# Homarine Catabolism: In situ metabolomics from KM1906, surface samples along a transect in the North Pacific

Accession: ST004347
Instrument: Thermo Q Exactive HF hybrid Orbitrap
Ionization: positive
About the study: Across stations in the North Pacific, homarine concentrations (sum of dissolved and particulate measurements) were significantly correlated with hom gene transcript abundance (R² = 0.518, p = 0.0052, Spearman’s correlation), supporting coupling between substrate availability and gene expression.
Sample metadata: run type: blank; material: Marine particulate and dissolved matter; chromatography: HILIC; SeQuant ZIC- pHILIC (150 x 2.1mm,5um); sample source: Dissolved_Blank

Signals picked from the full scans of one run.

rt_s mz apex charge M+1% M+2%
549 294.973 2.1e4 - - -
549 340.349 2.0e4 - - -
549 150.055 1.6e4 - - -
550 76.104 5.0e4 - - -
550 101.080 1.8e4 - - -
550 120.096 1.8e4 - - -
551 114.038 4.1e4 - - -
551 191.045 3.7e4 - - -
551 373.095 2.9e4 - - -
551 185.165 1.9e4 - - -
551 152.128 1.7e4 - - -
551 259.072 1.7e4 - - -
551 130.123 1.6e4 - - -
551 155.107 1.6e4 - - -
552 135.017 5.4e4 - - -
552 279.903 2.3e4 - - -
552 343.154 1.6e4 - - -
553 173.035 2.7e4 - - -
553 89.060 1.7e4 - - -
554 167.079 3.1e4 - - -
554 418.153 2.1e4 - - -
554 116.053 1.9e4 - - -
554 120.941 1.7e4 - - -
555 166.014 3.2e4 - - -
555 294.076 2.7e4 - - -
555 180.040 2.2e4 - - -
555 222.076 2.2e4 - - -
555 180.982 1.7e4 - - -
556 218.045 6.1e4 - - -
556 536.166 2.3e4 - - -
556 227.287 2.0e4 - - -
556 145.097 2.0e4 - - -
556 164.971 1.8e4 - - -
556 445.166 1.8e4 - - -
556 278.893 1.6e4 - - -
556 177.066 1.6e4 - - -
557 148.039 3.0e4 - - -
557 258.040 2.6e4 - - -
557 189.066 2.5e4 - - -
557 414.839 1.7e4 - - -
558 172.039 3.2e4 - - -
558 153.066 3.0e4 - - -
558 178.050 2.2e4 - - -
559 139.050 6.3e4 - - -
559 148.035 4.9e4 - - -
559 205.061 3.1e4 - - -
559 183.040 2.8e4 - - -
559 318.028 2.0e4 - - -
559 289.176 1.7e4 - - -
559 234.134 1.7e4 - - -
559 260.092 1.7e4 - - -
560 84.064 1.2e5 - - -
560 458.847 2.1e4 - - -
561 206.045 1.6e4 - - -
562 237.936 1.1e5 - - -
562 135.055 3.9e4 - - -
562 270.040 2.9e4 - - -
562 206.056 2.2e4 - - -
562 258.818 1.9e4 - - -
562 224.092 1.8e4 - - -
562 251.223 1.7e4 - - -
562 402.885 1.7e4 - - -
563 349.995 5.6e4 - - -
563 208.061 5.4e4 - - -
563 211.108 1.8e4 - - -
563 288.290 1.6e4 - - -
564 244.118 5.2e4 - - -
564 156.984 3.1e4 - - -
564 121.975 3.1e4 - - -
564 407.953 1.8e4 - - -
564 182.081 1.8e4 - - -
564 680.481 1.8e4 - - -
564 151.097 1.7e4 - - -
564 292.036 1.1e5 - - -
564 115.051 5.3e4 - - -
564 140.904 4.1e4 - - -
564 254.824 2.3e4 - - -
564 233.056 2.3e4 - - -
564 239.103 2.2e4 - - -
564 311.905 1.6e4 - - -
564 284.295 1.6e4 - - -
564 98.919 1.6e4 - - -
564 476.857 1.6e4 - - -
565 198.862 4.0e4 - - -
565 226.108 3.8e4 - - -
565 196.865 3.7e4 - - -
565 256.821 3.2e4 - - -
565 205.993 2.8e4 - - -
565 214.943 2.3e4 - - -
565 285.201 1.9e4 - - -
566 176.034 7.3e4 - - -
566 104.107 5.1e4 - - -
566 138.907 5.1e4 - - -
566 294.033 4.7e4 - - -
566 96.922 4.0e4 - - -
566 409.950 2.3e4 - - -
566 231.875 1.8e4 - - -
566 95.019 1.7e4 - - -
567 241.003 1.7e4 - - -
567 209.013 1.6e4 - - -
